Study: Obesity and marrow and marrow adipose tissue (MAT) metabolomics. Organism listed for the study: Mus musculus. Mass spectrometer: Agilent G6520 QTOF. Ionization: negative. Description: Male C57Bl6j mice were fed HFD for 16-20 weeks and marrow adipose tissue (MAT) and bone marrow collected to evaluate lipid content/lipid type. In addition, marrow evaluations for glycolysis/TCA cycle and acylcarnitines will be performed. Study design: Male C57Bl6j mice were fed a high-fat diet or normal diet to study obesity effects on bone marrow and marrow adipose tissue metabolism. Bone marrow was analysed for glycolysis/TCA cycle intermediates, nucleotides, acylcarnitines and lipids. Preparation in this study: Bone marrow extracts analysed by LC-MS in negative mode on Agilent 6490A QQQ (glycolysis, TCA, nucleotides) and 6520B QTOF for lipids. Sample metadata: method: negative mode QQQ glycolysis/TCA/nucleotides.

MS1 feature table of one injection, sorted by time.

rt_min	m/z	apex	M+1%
23.55	325.019	7.6e2	-
23.55	532.319	3.0e2	-
23.57	367.887	5.1e2	-
23.57	332.916	5.0e2	-
23.57	594.777	4.7e2	-
23.57	327.017	4.5e2	-
23.60	176.043	3.3e2	-
23.62	346.877	9.3e2	-
23.64	433.297	8.6e2	-
23.64	276.932	5.3e2	-
23.64	353.858	5.2e2	-
23.64	473.267	4.8e2	-
23.64	368.886	3.9e2	-
23.65	338.897	8.5e2	-
23.65	235.924	3.8e2	-
23.65	635.359	3.8e2	-
23.65	476.842	3.7e2	-
23.65	464.264	3.3e2	-
23.67	380.907	3.8e2	-
23.70	59.014	4.1e2	-
23.72	398.863	8.7e2	-
23.74	309.103	5.5e2	-
23.74	490.283	4.8e2	-
23.74	260.919	4.1e2	-
23.75	268.901	8.5e2	-
23.75	500.836	4.0e2	-
23.75	486.258	3.3e2	-
23.79	155.947	6.3e2	-
23.80	332.918	4.0e2	-
23.82	338.989	7.9e2	-
23.82	635.355	3.9e2	-
23.82	253.022	3.8e2	-
23.82	256.236	3.6e2	-
23.84	462.268	8.7e2	-
23.84	513.299	4.8e2	-
23.85	473.845	6.5e2	-
23.85	418.229	5.1e2	-
23.85	476.848	4.9e2	-
23.85	505.286	4.7e2	-
23.85	530.330	3.6e2	-
23.85	214.913	3.3e2	-
23.87	395.869	8.5e2	-
23.87	515.284	5.7e2	-
23.87	284.268	4.7e2	-
23.87	529.293	4.4e2	-
23.87	595.776	4.2e2	-
23.89	543.942	1.1e3	-
23.89	430.834	8.9e2	-
23.89	448.001	6.5e2	-
23.89	372.972	6.3e2	-
23.89	470.258	6.2e2	-
23.89	536.809	6.2e2	-
23.89	529.978	5.6e2	-
23.89	476.840	4.8e2	-
23.89	533.812	4.7e2	-
23.89	490.275	3.8e2	-
23.89	607.910	3.5e2	-
23.89	517.279	3.4e2	-
23.89	491.805	3.2e2	-
23.90	1012.984	1.0e3	-
23.90	521.011	8.3e2	-
23.90	625.927	7.6e2	-
23.90	430.838	7.5e2	-
23.90	442.013	7.2e2	-
23.90	503.997	7.1e2	-
23.90	407.282	6.4e2	-
23.90	353.860	4.8e2	-
23.90	661.947	4.4e2	-
23.92	197.959	3.0e2	-
23.98	59.014	6.9e2	-
23.98	275.015	5.1e2	-
24.03	156.945	6.8e2	-
24.03	457.830	3.0e2	-
24.07	543.945	5.3e2	-
24.08	332.914	4.9e2	-
24.10	259.920	6.4e2	-
24.10	268.901	6.0e2	-
24.10	475.845	5.1e2	-
24.10	550.767	3.5e2	-
24.10	638.783	3.4e2	-
24.12	290.907	7.0e2	-
24.12	513.295	5.2e2	-
24.12	473.265	5.1e2	-
24.12	276.933	4.4e2	-
24.12	130.992	4.2e2	-
24.12	490.285	4.0e2	-
24.12	485.263	4.0e2	-
24.12	635.354	3.4e2	-
24.13	275.018	6.1e2	-
24.13	209.935	5.6e2	-
24.13	281.247	4.2e2	-
24.13	472.245	4.1e2	-
24.13	446.235	3.8e2	-
24.13	176.045	3.7e2	-
24.13	214.916	3.7e2	-
24.15	365.891	9.6e2	-
24.15	160.841	8.1e2	-
24.15	413.823	6.2e2	-
24.15	505.278	5.3e2	-
24.17	530.313	6.9e2	-
24.17	504.306	6.3e2	-
24.17	197.806	4.4e2	-
24.17	515.277	4.0e2	-
24.18	380.906	4.1e2	-
24.18	529.287	3.7e2	-
24.22	260.919	4.7e2	-
24.22	173.075	3.0e2	-
24.30	325.017	6.9e2	-
24.30	346.876	5.6e2	-
24.30	530.325	5.4e2	-
24.32	338.897	9.2e2	-
24.32	395.869	9.0e2	-
24.32	367.886	6.3e2	-
24.32	504.297	5.6e2	-
24.32	209.932	5.5e2	-
24.32	444.866	5.1e2	-
24.32	477.264	4.1e2	-
24.32	638.778	3.1e2	-
24.33	488.283	9.6e2	-
24.33	440.874	7.2e2	-
24.33	155.949	6.8e2	-
24.33	176.043	4.8e2	-
24.33	348.872	4.7e2	-
24.33	446.237	4.1e2	-
24.35	314.909	8.6e2	-
24.35	156.945	5.8e2	-
24.35	515.286	4.8e2	-
24.35	368.886	4.8e2	-
24.37	407.278	6.6e2	-
24.37	268.903	6.3e2	-
24.37	476.841	5.6e2	-
24.38	160.841	8.6e2	-
24.38	372.868	8.4e2	-
24.38	284.268	4.1e2	-
24.40	259.921	7.2e2	-
24.40	491.802	4.2e2	-
24.40	414.830	3.8e2	-
24.42	579.820	4.5e2	-
24.42	279.232	4.3e2	-
24.42	536.806	4.1e2	-
24.43	257.926	8.9e2	-
24.43	501.266	7.1e2	-
24.43	346.874	5.8e2	-
24.43	513.295	4.8e2	-
24.43	281.247	4.6e2	-
24.43	270.897	4.4e2	-
24.43	260.916	4.3e2	-
24.43	505.283	4.2e2	-
24.43	372.968	3.8e2	-
24.45	257.924	1.1e3	-
24.45	464.266	3.7e2	-
24.48	235.922	4.3e2	-
24.50	275.019	3.5e2	-
24.52	197.807	4.6e2	-
24.53	368.881	2.8e2	-
24.55	162.839	8.7e2	-
24.55	470.253	5.3e2	-
24.55	504.299	5.1e2	-
24.57	367.882	4.7e2	-
24.57	515.282	4.6e2	-
24.58	294.888	1.0e3	-
24.58	155.947	7.3e2	-
24.58	515.276	4.5e2	-
24.58	327.016	3.2e2	-
24.60	325.016	6.3e2	-
24.60	372.973	5.9e2	-
24.63	268.899	5.5e2	-
24.65	500.841	3.6e2	-
24.66	490.800	8.0e2	-
24.68	475.846	8.7e2	-
24.68	513.294	4.3e2	-
24.70	594.776	1.0e3	-
24.70	603.932	9.6e2	-
24.70	281.250	5.6e2	-
24.70	413.826	4.0e2	-
24.70	380.902	3.2e2	-
24.71	565.949	9.7e2	-
24.71	490.805	9.1e2	-
24.71	1044.977	6.3e2	-
24.71	625.953	5.5e2	-
24.71	672.749	5.0e2	-
24.71	505.275	4.9e2	-
24.71	529.293	4.5e2	-
24.71	332.915	4.5e2	-
24.71	176.044	4.2e2	-
24.71	256.237	3.3e2	-
24.75	59.013	5.0e2	-
24.76	430.835	8.8e2	-
24.78	247.044	8.7e2	-
24.78	476.840	6.9e2	-
24.78	470.259	4.3e2	-
24.78	654.741	4.0e2	-
24.80	536.807	7.8e2	-
24.80	338.990	6.8e2	-
24.80	550.770	6.2e2	-
24.80	407.283	5.1e2	-
24.80	559.068	4.9e2	-
24.80	612.787	4.2e2	-
24.80	596.781	4.2e2	-
24.80	432.831	3.5e2	-
